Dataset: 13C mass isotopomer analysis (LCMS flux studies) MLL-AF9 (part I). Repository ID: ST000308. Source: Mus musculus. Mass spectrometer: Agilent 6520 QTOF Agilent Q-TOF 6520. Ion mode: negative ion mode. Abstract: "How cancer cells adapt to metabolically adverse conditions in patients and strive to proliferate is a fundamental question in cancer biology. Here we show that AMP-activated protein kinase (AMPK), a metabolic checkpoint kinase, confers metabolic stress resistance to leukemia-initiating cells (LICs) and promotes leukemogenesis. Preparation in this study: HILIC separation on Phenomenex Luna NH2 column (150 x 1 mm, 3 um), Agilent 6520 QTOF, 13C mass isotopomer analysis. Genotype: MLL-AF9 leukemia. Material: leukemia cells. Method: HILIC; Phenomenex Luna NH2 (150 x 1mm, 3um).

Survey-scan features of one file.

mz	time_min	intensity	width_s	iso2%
759.501	8.55	1.1e4	75	-
887.558	8.57	4.0e4	142	-
186.044	8.57	7.9e3	32	-
732.481	8.59	8.6e3	65	-
758.497	8.64	2.4e4	75	-
145.061	8.84	5.8e5	35	-
835.534	8.84	4.2e4	174	-
203.019	8.85	9.0e3	38	-
524.298	8.87	5.1e4	17	6
127.051	8.87	4.9e4	36	-
888.596	8.90	1.3e4	177	-
837.540	8.92	6.8e3	171	-
809.518	8.97	8.5e3	164	-
803.590	9.07	9.1e3	125	-
520.266	9.14	7.1e3	17	-
776.557	9.20	1.4e4	180	-
780.551	9.22	1.7e4	143	-
496.266	9.24	7.4e3	16	10
775.549	9.30	2.6e4	178	-
779.555	9.32	1.7e4	139	-
781.552	9.34	6.7e3	146	-
862.554	9.35	3.5e4	191	-
778.552	9.37	3.8e4	138	-
325.032	9.45	8.9e3	181	-
521.107	9.45	7.6e3	171	-
861.550	9.47	6.8e4	193	-
218.102	9.49	3.1e4	54	-
834.529	9.52	1.1e4	113	-
863.558	9.54	1.1e4	199	-
131.045	9.57	1.9e5	26	1
113.035	9.57	3.8e4	27	-
114.019	9.57	2.5e4	27	-
128.034	9.59	1.4e5	52	1
838.397	9.62	2.6e4	65	14
806.565	9.62	7.0e3	132	-
889.617	9.70	6.2e3	139	-
256.060	9.79	7.2e3	24	-
804.566	9.80	1.5e4	183	-
187.071	9.87	1.6e4	64	-
154.061	9.89	1.8e4	43	-
192.033	9.89	9.0e3	56	-
283.067	9.90	9.0e3	23	-
805.567	9.90	7.4e3	180	-
249.032	9.94	6.4e3	239	-
367.243	10.04	6.5e3	231	-
217.082	10.07	3.2e4	59	-
203.066	10.14	1.3e4	59	-
247.040	10.15	1.3e4	236	-
214.047	10.17	7.2e4	21	-
173.056	10.17	6.9e3	56	-
256.066	10.17	6.7e3	12	-
738.509	10.20	9.8e3	178	-
383.113	10.35	6.3e3	23	-
135.029	10.72	1.6e4	75	-
245.042	11.10	1.4e4	19	-
141.016	11.17	2.1e4	59	-
151.025	11.50	2.3e5	27	-
245.042	11.80	7.0e4	8	-
191.066	11.84	6.4e3	8	-
232.923	11.87	2.8e4	126	-
195.049	11.92	4.6e4	9	2
286.911	11.92	1.0e4	82	-
172.957	11.94	1.3e4	107	-
330.918	11.99	8.4e3	145	-
154.946	11.99	6.9e3	83	-
308.097	12.07	3.9e4	9	-
290.087	12.20	2.0e4	8	-
326.062	12.20	7.0e3	8	-
257.923	12.34	6.7e3	126	-
794.547	12.40	6.3e3	156	-
324.093	12.40	6.3e3	8	-
258.920	12.45	2.4e4	140	-
267.071	12.54	1.8e4	8	-
287.051	12.54	1.3e4	11	-
283.067	12.55	3.0e4	8	-
173.103	12.57	3.0e4	43	-
193.034	12.60	3.8e4	8	5
131.082	12.60	6.6e3	41	-
312.907	12.67	8.5e3	96	-
208.933	12.70	1.3e4	157	-
167.020	12.82	5.0e5	8	1
333.059	12.82	9.6e3	8	-
124.014	12.84	2.9e4	10	-
217.002	12.92	1.4e4	207	-
336.897	12.92	7.1e3	85	-
144.868	12.92	6.7e3	110	-
146.865	12.93	7.0e3	106	-
189.987	13.03	7.6e3	9	42
132.030	13.05	3.6e5	9	1
287.049	13.05	3.0e4	6	-
115.003	13.05	2.3e4	9	-
205.953	13.05	1.2e4	8	34
114.019	13.05	8.4e3	10	-
303.018	13.05	6.5e3	6	-
88.040	13.07	9.8e3	8	-
634.245	13.07	7.5e3	127	-
301.065	13.12	1.3e4	7	-
315.080	13.17	2.4e4	7	-
168.027	13.17	9.6e3	10	-
146.045	13.18	8.1e5	10	1
128.035	13.18	1.2e5	10	-
331.045	13.18	2.6e4	8	4
204.003	13.18	1.7e4	10	39
102.056	13.18	9.1e3	8	-
129.035	13.18	8.1e3	9	-
353.027	13.18	7.5e3	8	-
219.969	13.20	1.5e4	11	-
616.234	13.20	1.1e4	119	-
325.031	13.28	7.2e3	74	49
996.011	13.30	9.7e3	4	-
519.109	13.30	8.6e3	75	-
442.133	13.30	7.0e3	75	-
805.985	13.30	6.3e3	4	-
540.052	13.42	1.0e4	9	-
523.076	13.47	4.2e4	9	42
473.083	13.47	1.0e4	9	-
330.918	13.73	9.0e3	56	-
336.897	13.80	9.5e3	54	-
232.924	13.85	2.2e4	56	-
208.933	13.87	1.6e4	58	-
286.911	13.90	7.2e3	56	-
210.931	13.92	7.5e3	56	-
154.946	13.98	9.0e3	57	-
312.907	14.02	9.3e3	55	-
172.957	14.03	1.6e4	57	-
257.924	14.05	6.5e3	57	-
258.920	14.08	2.6e4	57	-
144.868	14.10	6.9e3	78	-
146.866	14.15	7.1e3	76	-
445.052	14.22	4.7e4	8	4
249.051	14.22	1.7e4	14	-
289.115	14.23	2.7e4	7	-
441.131	14.23	2.1e4	77	-
443.129	14.28	1.0e4	76	-
218.035	14.30	1.8e4	16	-
220.032	14.30	6.7e3	15	-
258.038	14.30	6.4e3	7	-
242.079	14.32	8.9e3	13	-
168.042	14.33	6.6e4	16	-
644.315	14.38	9.4e3	8	-
247.040	14.40	9.3e3	77	-
467.276	14.43	1.3e4	10	-
409.235	14.45	1.6e4	8	5
431.225	14.45	6.2e3	7	-
824.380	14.50	2.5e5	8	11
395.255	14.50	1.9e4	9	-
491.726	14.50	1.3e4	8	-
854.389	14.52	3.2e4	8	14
984.464	14.52	2.1e4	8	17
640.139	14.52	8.0e3	8	-
328.057	14.55	2.5e4	16	-
128.034	14.55	1.2e4	15	-
379.998	14.55	1.1e4	14	42
651.107	14.55	9.4e3	11	19
254.076	14.55	7.8e3	7	-
260.088	14.55	6.5e3	15	-
306.076	14.57	1.5e6	14	6
272.088	14.57	6.4e4	14	-
143.045	14.57	1.6e4	14	-
228.097	14.57	9.5e3	7	-
288.065	14.57	8.7e3	17	12
635.141	14.57	8.2e3	6	19
423.287	14.58	7.3e3	12	-
140.011	14.60	1.4e4	13	-
635.147	14.60	6.9e3	11	23
643.294	14.62	6.6e3	7	18
585.253	14.65	6.4e3	8	-
615.262	14.67	1.3e4	7	-
616.249	14.67	7.2e3	7	-
458.223	14.68	1.0e4	8	-
274.086	14.73	7.6e3	15	-
454.109	14.75	5.8e4	10	12
353.047	14.75	3.9e4	8	-
354.051	14.75	2.2e4	11	-
259.128	14.75	1.3e4	8	-
259.126	14.77	1.2e4	8	-
318.075	14.78	2.9e4	19	-
245.112	14.80	2.3e4	9	-
229.132	14.80	9.8e3	8	-
319.084	14.80	6.4e3	15	-
293.113	14.83	1.2e4	8	-
217.082	14.88	1.0e4	9	-
247.040	14.88	8.3e3	27	-
203.067	14.90	8.1e3	7	-
257.078	14.93	1.4e4	7	-
247.090	14.93	7.5e3	7	-
727.271	14.93	6.3e3	8	-
243.061	14.97	3.2e4	7	-
231.062	14.97	2.1e4	5	-
233.077	14.97	9.6e3	9	-
188.055	14.98	5.0e4	7	-
144.066	14.98	6.2e3	8	-
218.065	15.00	7.5e4	8	2
261.071	15.00	1.5e4	9	-
187.094	15.02	1.0e4	8	-
174.039	15.03	2.7e5	7	1
130.049	15.03	5.8e4	8	-
452.165	15.03	2.8e4	7	-
88.039	15.03	7.0e3	8	-
422.155	15.05	1.6e4	8	-
